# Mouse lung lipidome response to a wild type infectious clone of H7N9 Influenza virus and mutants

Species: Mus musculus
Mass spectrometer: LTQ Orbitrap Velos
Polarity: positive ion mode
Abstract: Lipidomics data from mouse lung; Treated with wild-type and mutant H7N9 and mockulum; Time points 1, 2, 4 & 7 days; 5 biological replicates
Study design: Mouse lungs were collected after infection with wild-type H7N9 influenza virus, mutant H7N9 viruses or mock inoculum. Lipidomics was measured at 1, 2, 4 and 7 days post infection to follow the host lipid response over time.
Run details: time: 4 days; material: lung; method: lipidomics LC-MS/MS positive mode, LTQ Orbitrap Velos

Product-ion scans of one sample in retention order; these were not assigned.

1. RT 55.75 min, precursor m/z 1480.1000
m/z (Th)      norm. int.
746.736       100
756.669       49
734.687       46
760.716       43
720.739       41
748.784       41
732.740       35
761.803       33
762.712       31
764.644       25
917.870       24
735.812       22
718.574       18
918.740       17
744.810       16
775.809       15
719.722       15
786.880       12
745.656       12
697.539       12
1421.089      10
901.876       9
1172.957      8
749.603       8
943.841       8
1197.227      7
931.875       6
774.785       6

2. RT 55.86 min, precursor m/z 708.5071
m/z (Th)      norm. int.
551.326       100
607.388       67
495.264       62
663.450       16
184.072       10
439.201       3
185.076       2
186.077       1

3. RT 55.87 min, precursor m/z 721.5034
m/z (Th)      norm. int.
184.072       100
185.076       20
186.077       10
124.999       2
187.080       2

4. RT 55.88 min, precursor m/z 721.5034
m/z (Th)      norm. int.
184.034       100
185.001       25
186.046       16
580.645       16
552.580       12
597.615       7
703.675       7
676.770       4
480.504       4
479.414       3
578.696       3
658.781       3
579.694       2
661.646       2
478.401       2
700.036       2
663.828       2
551.626       2
685.701       1
482.848       1
483.567       1
702.876       1
187.084       1
481.499       1
662.841       1
496.452       1
605.248       1

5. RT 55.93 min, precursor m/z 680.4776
m/z (Th)      norm. int.
662.503       100
663.495       82
539.694       35
617.675       32
561.688       32
583.555       28
624.562       27
635.581       23
441.349       18
184.129       13
644.766       10
599.615       10
645.708       9
557.664       9
366.396       9
634.690       8
538.640       7
367.272       6
341.420       6
608.453       6
625.421       6
537.618       6
325.332       5
622.673       5
563.586       5
568.534       5
664.422       5
606.783       5

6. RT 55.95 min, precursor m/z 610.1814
m/z (Th)      norm. int.
285.008       100
355.068       98
221.083       55
149.044       46
299.061       45
281.050       32
239.094       29
400.983       28
344.975       17
418.994       17
266.998       14
167.055       11
415.035       8
225.042       8
268.977       5
283.262       5
326.964       4
339.037       3
147.065       3
359.028       3
341.017       2
91.057        2
373.079       1
283.029       1
223.063       1
311.294       1

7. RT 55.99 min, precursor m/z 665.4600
m/z (Th)      norm. int.
497.270       100
496.267       73
553.333       50
552.329       23
440.205       13
441.208       13
495.262       11
609.394       10
439.199       5
551.327       2
608.390       2
662.488       1
488.131       1
139.999       1
257.936       1
105.905       1

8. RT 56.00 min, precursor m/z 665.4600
m/z (Th)      norm. int.
609.435       100
608.584       30
553.406       14
552.373       7
610.105       4
607.577       2

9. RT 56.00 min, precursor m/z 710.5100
m/z (Th)      norm. int.
553.332       100
609.394       81
552.329       54
497.270       48
496.267       42
608.391       25
665.457       24
292.299       14
495.264       9
551.325       8
441.207       2
664.450       2
440.205       2
607.391       2

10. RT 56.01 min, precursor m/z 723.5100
m/z (Th)      norm. int.
599.546       100
664.527       46
625.559       14
577.708       11
705.664       11
183.978       10
680.565       8
663.557       6
706.547       5
677.957       4
704.766       3
184.983       3
678.914       2
185.964       2
582.603       2
266.279       2
665.545       2
608.495       2
642.670       2
641.610       2
364.353       2
660.701       2
532.131       2
569.594       1
577.042       1
598.551       1
600.784       1
647.444       1

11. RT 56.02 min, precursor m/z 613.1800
m/z (Th)      norm. int.
357.066       100
358.066       93
356.069       82
355.068       49
221.083       28
149.044       19
222.083       17
285.008       16
223.080       16
287.005       16
300.060       15
299.060       14
286.008       14
418.033       13
301.058       13
239.094       13
283.047       10
403.980       10
417.033       10
282.051       9
241.090       9
281.050       9
240.094       9
402.980       9
288.006       8
302.058       7
150.043       7
421.992       6

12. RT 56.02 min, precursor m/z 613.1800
m/z (Th)      norm. int.
357.048       100
356.090       64
358.004       57
355.105       45
580.131       8
373.060       6
283.037       6
221.035       5
596.093       4
579.152       4
281.027       4
374.055       4
595.048       4
282.022       4
372.065       3
222.035       3
223.058       3
371.083       3
284.063       3
268.974       2
266.976       2
268.029       2
418.039       1
492.021       1
417.011       1
224.015       1

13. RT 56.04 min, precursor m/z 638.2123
m/z (Th)      norm. int.
519.139       100
355.142       78
620.884       71
619.620       66
311.336       59
309.320       59
581.420       51
305.308       50
310.368       39
592.672       38
593.570       37
580.797       35
428.981       34
582.393       28
291.349       23
381.342       22
517.475       19
571.497       18
561.448       17
369.419       16
537.397       15
602.625       14
562.604       14
169.214       13
205.258       13
505.600       12
557.646       12
591.466       12

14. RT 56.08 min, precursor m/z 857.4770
m/z (Th)      norm. int.
194.948       100
798.624       14
797.623       11
839.775       8
672.610       5
838.891       4
306.045       3
769.728       3
770.752       3
184.083       2
685.763       1
796.668       1
674.703       1
686.731       1
663.756       1
671.545       1
811.665       1

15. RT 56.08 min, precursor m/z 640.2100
m/z (Th)      norm. int.
622.694       100
283.295       84
311.160       64
576.689       45
621.833       42
594.490       35
373.249       35
205.240       29
431.231       23
623.587       22
327.338       22
357.126       20
563.369       20
521.301       19
341.367       16
538.365       14
163.164       14
179.163       14
383.360       14
284.296       14
583.577       14
461.396       13
312.274       13
335.341       13
595.574       12
355.221       12
579.623       12
198.186       11

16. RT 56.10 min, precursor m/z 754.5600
m/z (Th)      norm. int.
613.596       100
393.322       60
392.330       37
394.307       34
736.633       23
362.292       15
363.299       11
365.283       10
361.297       9
364.286       9
366.270       5
695.520       5
390.341       5
391.358       4
735.785       3
389.335       2
614.597       2
294.305       1

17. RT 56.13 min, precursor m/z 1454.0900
m/z (Th)      norm. int.
735.646       100
736.790       98
734.776       88
719.694       85
720.628       69
718.623       56
748.796       21
1395.391      20
749.801       20
733.679       17
750.697       14
903.802       12
918.697       10
919.761       9
732.749       7
902.720       5
478.305       5
692.770       4
804.718       4
721.553       4
1134.049      4
819.779       3
859.545       3
1147.069      3
758.398       3
706.635       3
879.817       3
1116.163      3

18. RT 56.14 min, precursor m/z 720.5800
m/z (Th)      norm. int.
184.092       100
185.080       28
579.581       12
186.105       11
479.419       6
702.736       3
480.497       3
551.630       3
482.548       2
481.590       2
408.353       1
492.478       1
556.373       1

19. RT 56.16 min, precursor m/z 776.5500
m/z (Th)      norm. int.
392.300       100
385.308       37
758.598       16
732.597       12
733.587       6
393.077       5
635.614       4
184.071       3
294.328       2
385.951       2
634.583       2
390.341       2
508.337       1
652.615       1

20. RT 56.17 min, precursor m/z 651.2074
m/z (Th)      norm. int.
633.626       100
632.635       58
341.297       39
595.436       24
605.739       23
184.220       19
591.494       18
588.687       16
606.653       14
377.309       13
593.483       12
594.467       12
379.311       11
213.068       11
552.665       11
359.222       10
185.189       10
634.702       10
615.782       10
475.090       9
574.667       9
378.290       9
535.785       9
607.763       9
267.319       9
309.342       8
511.591       8
201.219       8

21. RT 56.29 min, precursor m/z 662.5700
m/z (Th)      norm. int.
607.463       100
644.870       26
617.688       25
309.330       21
645.677       20
599.715       12
313.275       12
551.579       11
627.647       10
606.107       7
361.192       6
608.936       5
495.363       5
283.216       5
187.115       4
560.555       4
460.712       4
642.807       4
626.387       4
581.565       3
401.493       3
564.601       3
269.764       3
521.412       3
273.077       3
563.651       3
338.031       3
392.483       3

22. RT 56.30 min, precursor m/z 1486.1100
m/z (Th)      norm. int.
768.760       100
749.759       86
767.820       48
750.700       47
752.799       45
801.748       44
751.930       41
905.636       36
913.807       34
737.361       32
765.622       31
1171.993      29
1427.339      29
1320.948      28
891.577       27
1066.370      26
1383.958      26
889.399       25
1436.194      22
735.527       21
1298.036      20
748.708       19
764.847       19
884.411       17
1201.919      17
778.715       17
1396.663      16
685.939       13

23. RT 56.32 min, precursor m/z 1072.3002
m/z (Th)      norm. int.
1037.161      100
355.063       51
429.080       34
503.191       25
280.980       19
371.118       12
341.067       9
445.215       9
577.228       7
1035.668      7
1054.029      6
1054.974      6
799.286       4
1021.163      4
267.023       4
250.962       3
324.943       3
519.224       3
593.182       2
369.085       2
1038.121      2
265.025       1
815.891       1
248.920       1
299.053       1
990.945       1
889.115       1
816.529       1

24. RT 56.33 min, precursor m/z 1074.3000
m/z (Th)      norm. int.
1039.189      100
355.059       23
357.028       14
356.164       13
429.167       13
503.293       10
505.275       9
430.241       9
504.136       9
431.163       8
281.097       8
371.174       8
341.083       8
282.023       5
498.443       5
447.221       5
1037.929      5
266.994       4
445.219       3
1023.179      3
446.254       3
325.070       3
579.297       3
578.263       3
342.104       2
577.246       2
372.313       2
268.086       2

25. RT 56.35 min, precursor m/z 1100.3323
m/z (Th)      norm. int.
355.137       100
356.047       65
1038.246      61
429.150       55
503.173       54
504.233       38
430.267       36
281.134       31
267.022       30
341.060       30
371.226       26
498.465       23
446.275       20
282.117       17
445.334       17
578.366       15
342.046       13
268.028       12
519.280       10
416.173       9
265.106       9
324.961       8
223.064       8
577.273       8
372.154       8
1036.765      7
800.172       7
415.229       7

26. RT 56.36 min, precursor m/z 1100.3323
m/z (Th)      norm. int.
355.079       100
429.146       48
503.067       39
1037.271      33
280.962       30
341.040       23
445.127       22
371.183       20
266.988       10
519.206       8
577.246       6
1082.161      5
325.008       4
415.016       4
264.979       4
297.212       3
281.822       3
250.928       2
816.525       2
741.302       2
576.611       2
498.452       2
1020.524      2
593.261       2
429.830       2
388.406       2
935.450       2
249.001       1

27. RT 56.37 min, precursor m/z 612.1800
m/z (Th)      norm. int.
357.066       100
355.068       63
285.008       46
221.083       38
356.068       36
149.044       35
287.005       35
299.060       25
286.009       20
239.093       20
402.979       19
301.058       17
223.079       15
417.033       14
281.050       13
420.991       11
283.046       11
300.060       9
167.055       8
222.084       8
151.041       7
241.091       7
282.050       5
266.997       5
346.973       5
344.976       5
400.981       5
401.983       5

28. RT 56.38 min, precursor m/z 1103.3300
m/z (Th)      norm. int.
355.028       100
1040.286      47
430.216       35
431.157       35
357.066       34
358.125       34
356.114       31
505.177       27
281.089       25
504.315       22
446.163       22
268.219       20
282.099       19
283.155       18
503.244       18
506.246       17
1085.706      16
269.012       16
341.067       16
432.194       15
342.077       15
372.178       15
1038.830      13
1024.281      13
343.159       12
429.178       11
371.033       10
325.109       10

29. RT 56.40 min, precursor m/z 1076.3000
m/z (Th)      norm. int.
1041.313      100
357.065       27
355.171       19
1040.223      14
431.200       11
429.154       11
356.114       11
283.092       10
358.060       9
505.249       9
432.111       8
433.160       8
267.007       7
373.091       7
341.060       7
281.035       6
430.109       6
1025.471      6
342.077       5
503.298       5
446.208       5
577.780       4
504.275       4
343.146       4
326.957       4
1022.002      4
778.561       3
252.003       3

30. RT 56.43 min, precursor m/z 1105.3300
m/z (Th)      norm. int.
357.129       100
1042.346      91
355.043       82
430.228       59
356.046       52
358.199       42
373.158       36
448.288       34
431.397       30
281.208       29
507.206       29
283.053       28
505.143       25
340.956       24
432.118       24
359.180       22
550.482       22
445.133       21
892.015       20
995.044       19
654.701       18
342.233       18
580.338       18
1040.250      18
429.232       18
506.094       17
1086.989      17
1055.796      17

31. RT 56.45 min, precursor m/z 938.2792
m/z (Th)      norm. int.
429.164       100
903.361       58
889.329       53
355.101       51
888.155       37
503.146       22
371.182       21
341.071       21
281.115       16
445.144       14
878.739       12
920.823       11
266.956       10
902.732       8
550.608       7
798.870       7
657.552       6
314.206       6
705.567       6
302.168       6
430.176       6
542.495       5
577.553       5
740.501       5
757.208       4
644.564       4
840.725       4
415.471       4

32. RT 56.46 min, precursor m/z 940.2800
m/z (Th)      norm. int.
891.371       100
431.181       57
429.158       40
430.093       37
905.477       37
357.130       31
355.114       23
371.163       17
281.058       15
918.808       14
356.169       14
267.111       13
341.030       13
806.954       12
504.218       9
923.146       9
880.626       9
710.737       8
373.082       8
445.346       7
505.282       7
579.217       6
282.090       6
598.804       5
447.263       5
890.722       5
417.117       5
251.066       5

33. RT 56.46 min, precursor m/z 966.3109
m/z (Th)      norm. int.
429.115       100
355.085       58
889.191       30
341.029       23
371.189       16
503.116       11
903.418       11
281.125       9
445.307       8
267.026       7
519.200       6
948.954       6
947.904       5
651.474       4
577.195       4
325.027       3
371.884       3
891.957       2
430.112       2
607.298       2
248.932       2
905.115       2
905.732       2
872.597       2
794.835       2
877.650       2
415.232       2
922.861       2

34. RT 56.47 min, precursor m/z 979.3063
m/z (Th)      norm. int.
773.601       100
661.707       96
575.633       70
536.023       70
508.181       66
933.713       61
720.217       60
823.966       53
795.478       49
960.897       45
654.277       43
618.622       42
797.788       40
961.968       39
289.190       39
964.172       37
843.746       34
919.017       33
873.044       33
404.372       32
458.425       29
813.625       29
603.869       27
783.857       27
952.583       25
614.760       24
739.204       24
748.741       23

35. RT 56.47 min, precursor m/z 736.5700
m/z (Th)      norm. int.
184.072       100
185.076       25
186.077       11
124.999       6
295.318       2
294.314       1
98.984        1
104.107       1

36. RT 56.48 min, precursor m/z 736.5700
m/z (Th)      norm. int.
183.968       100
184.955       29
185.989       14
295.252       3
294.214       3
296.265       1
497.423       1
498.436       1

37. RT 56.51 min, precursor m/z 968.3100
m/z (Th)      norm. int.
429.182       100
430.084       77
905.255       76
355.137       65
891.297       65
431.074       60
951.020       46
356.084       39
357.079       37
653.253       32
371.094       29
343.093       26
373.220       25
934.610       24
447.227       18
341.117       18
520.215       16
281.029       16
888.670       14
283.179       14
372.206       13
651.227       12
949.930       12
267.005       11
342.158       11
933.374       11
503.232       11
445.081       11

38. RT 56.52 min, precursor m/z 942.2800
m/z (Th)      norm. int.
893.326       100
907.420       69
429.328       36
432.270       35
431.150       33
342.999       28
357.136       25
281.102       23
430.141       23
433.153       19
835.697       15
373.132       13
325.089       13
505.299       13
600.417       13
655.336       13
506.178       11
374.006       10
359.376       10
449.061       10
898.920       9
355.103       9
579.882       8
924.603       8
445.163       8
653.229       7
503.193       7
586.599       7

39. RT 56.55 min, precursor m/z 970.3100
m/z (Th)      norm. int.
431.073       100
893.324       79
355.305       38
341.083       34
907.370       33
357.408       29
356.143       26
430.163       23
282.068       20
433.177       20
911.035       20
429.132       19
432.164       19
608.414       19
343.045       13
564.153       11
504.554       10
953.293       10
446.249       10
808.932       9
281.163       9
266.192       8
507.348       8
314.347       8
883.068       8
890.655       8
567.810       8
653.617       8

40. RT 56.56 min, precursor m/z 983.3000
m/z (Th)      norm. int.
964.666       100
967.065       82
923.538       73
922.396       72
948.017       62
331.250       56
361.105       49
574.704       45
744.238       44
594.762       35
522.526       31
774.228       27
564.180       25
610.667       25
442.273       22
327.994       18
550.321       15
390.096       14

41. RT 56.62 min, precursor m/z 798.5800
m/z (Th)      norm. int.
657.642       100
755.555       43
184.026       32
656.680       18
739.567       10
738.600       9
655.664       8
185.050       6
675.689       5
414.339       2
614.651       2
780.719       2
505.397       2
756.322       2
186.067       1
658.431       1
737.712       1
615.665       1
699.808       1

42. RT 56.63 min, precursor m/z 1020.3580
m/z (Th)      norm. int.
1002.195      100
960.845       56
795.782       45
806.829       40
898.935       36
715.422       33
1003.050      31
798.875       30
907.102       29
769.828       28
362.942       27
796.658       27
972.869       26
932.953       25
968.043       24
655.566       24
959.786       24
261.170       23
887.830       23
904.101       23
822.648       22
937.999       22
636.477       21
974.086       20
423.489       19
834.761       19
633.646       19
615.456       18

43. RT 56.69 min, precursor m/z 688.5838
m/z (Th)      norm. int.
671.617       100
670.659       33
653.592       17
339.280       12
523.585       12
669.934       11
643.691       11
625.606       8
341.243       8
364.252       8
350.256       6
431.091       5
509.518       5
503.493       5
388.442       5
537.587       5
547.487       4
628.844       4
319.279       4
389.362       4
338.364       4
652.557       4
433.071       3
340.368       3
629.576       3
387.316       3
613.762       3
349.340       3

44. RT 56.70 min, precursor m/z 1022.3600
m/z (Th)      norm. int.
1004.066      100
1005.165      96
718.649       82
989.881       76
406.411       69
912.983       66
757.781       59
958.817       53
804.736       52
834.761       51
623.110       48
597.520       46
927.731       46
962.927       45
750.697       45
514.980       44
934.226       43
976.994       43
627.810       43
689.758       42
646.468       41
527.433       41
838.727       41
751.997       40
931.852       38
1005.804      38
722.003       37
587.824       37

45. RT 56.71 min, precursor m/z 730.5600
m/z (Th)      norm. int.
589.586       100
392.276       31
391.276       28
393.289       21
712.613       18
390.267       17
365.258       13
394.277       13
366.257       11
364.229       8
339.255       7
340.251       6
338.261       5
341.295       4
590.332       4
367.306       3
337.271       3
183.987       2
561.585       1
681.284       1
711.652       1

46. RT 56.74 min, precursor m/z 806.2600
m/z (Th)      norm. int.
237.078       100
239.075       28
238.079       28
184.072       12
311.097       6
313.094       3
163.060       3
312.096       2
223.062       2

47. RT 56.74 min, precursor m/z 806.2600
m/z (Th)      norm. int.
757.248       100
237.069       14
756.604       13
238.028       5
757.957       5
239.034       5
535.161       2
755.507       2
311.082       1
665.762       1
207.132       1
184.003       1
534.174       1
461.276       1

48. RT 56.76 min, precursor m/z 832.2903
m/z (Th)      norm. int.
184.072       100
146.981       49
237.078       25
649.511       24
124.999       6
341.303       5
299.060       5
95.085        5
149.044       5
221.083       4
285.008       4
185.077       4
355.069       4
119.085       3
648.560       3
130.136       3
107.085       3
243.063       3
131.987       3
128.991       3
367.355       3
234.148       3
102.142       2
704.875       2
135.086       2
125.987       2
139.987       2

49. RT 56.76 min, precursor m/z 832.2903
m/z (Th)      norm. int.
773.611       100
755.338       24
649.589       20
772.638       16
647.693       9
814.807       6
774.745       5
355.165       5
184.021       4
691.458       3
237.057       3
813.885       3
745.592       3
787.747       2
709.666       2
771.732       2
478.479       2
648.871       1
503.346       1
281.097       1
646.868       1
815.745       1

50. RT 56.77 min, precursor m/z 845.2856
m/z (Th)      norm. int.
184.073       100
146.981       13
786.548       11
185.077       8
662.562       8
785.531       7
704.573       7
164.008       5
703.549       5
661.537       5
125.000       4
430.346       4
339.106       4
640.567       4
97.100        4
98.950        4
307.695       3
137.058       3
748.922       3
668.682       3
576.191       3
166.815       3
116.041       3

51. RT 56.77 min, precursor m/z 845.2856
m/z (Th)      norm. int.
785.655       100
786.738       58
801.594       20
704.764       15
826.805       15
184.121       14
703.648       11
802.643       9
659.708       7
827.831       6
784.864       5
660.724       4
661.675       3
589.617       3
809.778       3
662.632       3
462.491       2
506.482       2
760.788       2
770.652       2
831.715       2
757.279       2
774.647       2
185.021       2
721.778       2
808.673       1
576.783       1
768.727       1
